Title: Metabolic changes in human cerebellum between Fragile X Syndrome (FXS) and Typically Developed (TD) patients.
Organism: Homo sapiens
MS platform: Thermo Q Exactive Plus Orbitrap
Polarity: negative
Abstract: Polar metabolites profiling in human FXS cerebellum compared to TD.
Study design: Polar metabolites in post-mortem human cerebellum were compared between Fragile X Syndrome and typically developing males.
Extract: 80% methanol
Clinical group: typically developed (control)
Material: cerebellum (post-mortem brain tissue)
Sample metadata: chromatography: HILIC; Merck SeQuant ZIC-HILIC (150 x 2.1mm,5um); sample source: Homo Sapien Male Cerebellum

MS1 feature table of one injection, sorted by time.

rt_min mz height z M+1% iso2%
4.80 362.000 6.2e4 - - -
4.82 147.044 1.2e5 - - -
4.82 115.920 9.8e4 - - -
4.82 279.039 9.5e4 1 16 39
4.82 378.061 6.3e4 - - -
4.82 569.254 5.6e4 1 34 -
4.82 249.049 3.7e4 - - -
4.82 146.045 3.7e4 - - -
4.82 139.006 3.2e4 - - -
4.82 137.891 2.7e4 - - -
4.82 238.002 9.2e4 - - -
4.82 281.992 6.8e4 1 18 57
4.82 385.071 5.1e4 - - -
4.84 121.028 2.1e5 - - -
4.84 100.932 1.5e5 - - -
4.84 408.142 1.5e5 1 25 3
4.84 123.044 1.0e5 - - -
4.84 263.997 9.3e4 - - -
4.84 265.044 5.8e4 - - -
4.84 555.239 5.5e4 1 26 -
4.84 136.996 3.1e4 - - -
4.84 156.066 3.1e4 - - -
4.84 583.270 3.0e4 1 30 -
4.84 127.039 2.3e4 - - -
4.87 307.062 1.7e5 - - -
4.87 91.029 1.6e5 - - -
4.87 87.044 1.4e5 - - -
4.87 131.035 1.3e5 - - -
4.87 148.051 1.2e5 - - -
4.87 122.035 1.0e5 - - -
4.87 136.051 9.8e4 - - -
4.87 124.050 9.4e4 - - -
4.87 107.024 7.8e4 - - -
4.87 138.066 7.0e4 - - -
4.87 108.019 4.3e4 - - -
4.87 239.997 3.6e4 - - -
4.87 184.062 3.5e4 - - -
4.87 146.035 3.4e4 - - -
4.87 165.077 3.3e4 - - -
4.87 116.923 3.1e4 - - -
4.87 132.922 2.8e4 - - -
4.87 99.007 2.7e4 - - -
4.87 108.055 2.6e4 - - -
4.87 541.223 2.4e4 - - -
4.87 150.030 2.3e4 - - -
4.89 178.017 1.4e5 - - -
4.89 186.078 9.8e4 - - -
4.89 216.088 7.3e4 - - -
4.89 198.078 5.2e4 - - -
4.89 172.062 4.6e4 - - -
4.89 146.071 4.4e4 - - -
4.89 213.089 3.7e4 - - -
4.89 210.078 3.4e4 - - -
4.89 166.061 3.2e4 - - -
4.89 96.055 3.1e4 - - -
4.92 90.932 1.4e5 - - -
4.92 308.074 3.2e4 - - -
4.94 245.078 5.7e4 1 7 -
4.94 337.050 2.4e4 - - -
4.96 173.092 7.8e4 - - -
4.96 183.967 3.8e4 - - -
4.96 196.903 2.6e4 - - -
4.99 197.005 5.8e4 - - -
4.99 97.028 3.6e4 - - -
4.99 379.101 3.2e4 - - -
4.99 324.075 2.9e4 - - -
4.99 116.931 2.5e4 - - -
4.99 212.979 2.5e4 - - -
5.01 256.846 3.7e4 - - -
5.01 253.131 2.4e4 - - -
5.04 150.066 1.4e5 - - -
5.04 135.024 5.0e4 - - -
5.04 239.105 2.6e4 - - -
5.04 107.049 2.6e4 - - -
5.04 235.983 2.9e4 - - -
5.06 134.035 1.8e5 - - -
5.06 171.067 1.8e5 - - -
5.06 346.119 1.6e5 1 14 -
5.06 159.067 1.5e5 - - -
5.06 130.040 1.4e5 - - -
5.06 105.045 1.3e5 - - -
5.06 121.051 1.2e5 - - -
5.06 274.949 1.2e5 1 11 -
5.06 118.040 1.1e5 - - -
5.06 162.066 1.0e5 - - -
5.06 107.043 1.0e5 - - -
5.06 133.051 9.9e4 - - -
5.06 187.062 5.5e4 - - -
5.06 212.094 5.0e4 - - -
5.06 326.990 4.8e4 - - -
5.06 290.923 4.6e4 - - -
5.06 133.040 4.5e4 - - -
5.06 228.089 3.9e4 - - -
5.06 96.055 3.5e4 - - -
5.06 243.100 2.9e4 - - -
5.06 241.084 2.7e4 - - -
5.06 93.000 2.6e4 - - -
5.06 199.073 2.6e4 - - -
5.08 172.986 1.0e5 - - -
5.08 236.955 8.4e4 - - -
5.08 208.961 6.1e4 - - -
5.08 319.934 2.9e4 - - -
5.08 209.959 2.5e4 - - -
5.09 235.956 2.1e5 1 17 -
5.09 232.962 1.5e5 1 4 13
5.09 451.073 4.7e4 1 13 -
5.09 504.140 3.7e4 1 18 -
5.11 160.061 2.2e5 - - -
5.11 136.027 1.7e5 - - -
5.11 208.951 7.0e4 - - -
5.11 271.070 5.3e4 - - -
5.11 463.029 3.9e4 1 43 -
5.11 116.034 3.3e4 - - -
5.11 113.023 2.8e4 - - -
5.11 280.922 2.5e4 - - -
5.11 373.032 2.4e4 - - -
5.11 326.980 3.8e4 - - -
5.11 515.079 2.3e4 1 17 -
5.13 148.051 2.1e5 - - -
5.13 131.035 2.1e5 - - -
5.13 91.029 2.1e5 - - -
5.13 134.022 2.1e5 - - -
5.13 136.050 2.0e5 - - -
5.13 163.062 2.0e5 - - -
5.13 120.056 1.7e5 - - -
5.13 157.051 1.7e5 - - -
5.13 82.040 1.7e5 - - -
5.13 123.055 1.6e5 - - -
5.13 186.078 1.6e5 - - -
5.13 75.007 1.5e5 - - -
5.13 99.019 1.5e5 - - -
5.13 122.035 1.5e5 - - -
5.13 124.050 1.5e5 - - -
5.13 309.026 1.4e5 - - -
5.13 138.066 1.2e5 - - -
5.13 108.019 1.2e5 - - -
5.13 147.067 1.1e5 - - -
5.13 175.062 1.1e5 - - -
5.13 107.024 1.1e5 - - -
5.13 110.035 1.1e5 - - -
5.13 81.044 1.0e5 - - -
5.13 125.034 9.5e4 - - -
5.13 97.039 8.5e4 - - -
5.13 198.078 8.2e4 - - -
5.13 144.056 8.2e4 - - -
5.13 189.077 7.9e4 - - -
5.13 93.008 7.3e4 - - -
5.13 95.024 7.3e4 - - -
5.13 177.077 7.0e4 - - -
5.13 134.071 5.5e4 - - -
5.13 92.042 5.1e4 - - -
5.13 165.077 5.1e4 - - -
5.13 152.046 5.1e4 - - -
5.13 198.026 4.9e4 - - -
5.13 173.046 4.9e4 - - -
5.13 151.050 4.3e4 - - -
5.13 94.029 4.2e4 - - -
5.13 225.089 4.1e4 - - -
5.13 123.019 3.9e4 - - -
5.13 366.972 3.8e4 - - -
5.13 237.090 3.8e4 - - -
5.13 467.046 3.7e4 - - -
5.13 127.050 3.5e4 - - -
5.13 230.104 3.0e4 - - -
5.13 410.162 2.5e4 - - -
5.13 122.024 2.4e4 - - -
5.13 252.941 2.3e4 - - -
5.13 172.142 2.2e4 - - -
5.13 432.970 2.2e4 - - -
5.16 357.058 1.0e5 - - -
5.16 315.034 8.8e4 - - -
5.16 170.996 8.0e4 - - -
5.16 331.008 3.9e4 - - -
5.16 259.987 3.3e4 - - -
5.16 210.957 3.1e4 - - -
5.16 300.961 2.5e4 - - -
5.16 395.062 2.4e4 - - -
5.16 134.979 2.4e4 - - -
5.16 272.821 2.2e4 - - -
5.16 284.015 5.7e4 - - -
5.18 71.012 1.6e5 - - -
5.18 135.033 1.2e5 - - -
5.18 220.101 4.9e4 - - -
5.18 244.130 4.5e4 - - -
5.18 410.126 3.8e4 - - -
5.18 281.126 3.6e4 - - -
5.18 151.039 3.2e4 - - -
5.18 338.956 2.7e4 - - -
5.18 219.013 2.6e4 - - -
5.18 611.293 2.5e4 - - -
5.18 281.213 2.4e4 - - -
5.20 299.963 1.4e5 1 23 -
5.20 296.969 6.1e4 - - -
5.21 322.046 2.7e4 - - -
5.23 187.041 2.2e5 - - -
5.23 186.045 5.2e4 - - -
5.23 221.019 4.1e4 - - -
5.23 303.029 3.9e4 - - -
5.23 230.105 3.4e4 - - -
5.23 219.992 3.4e4 - - -
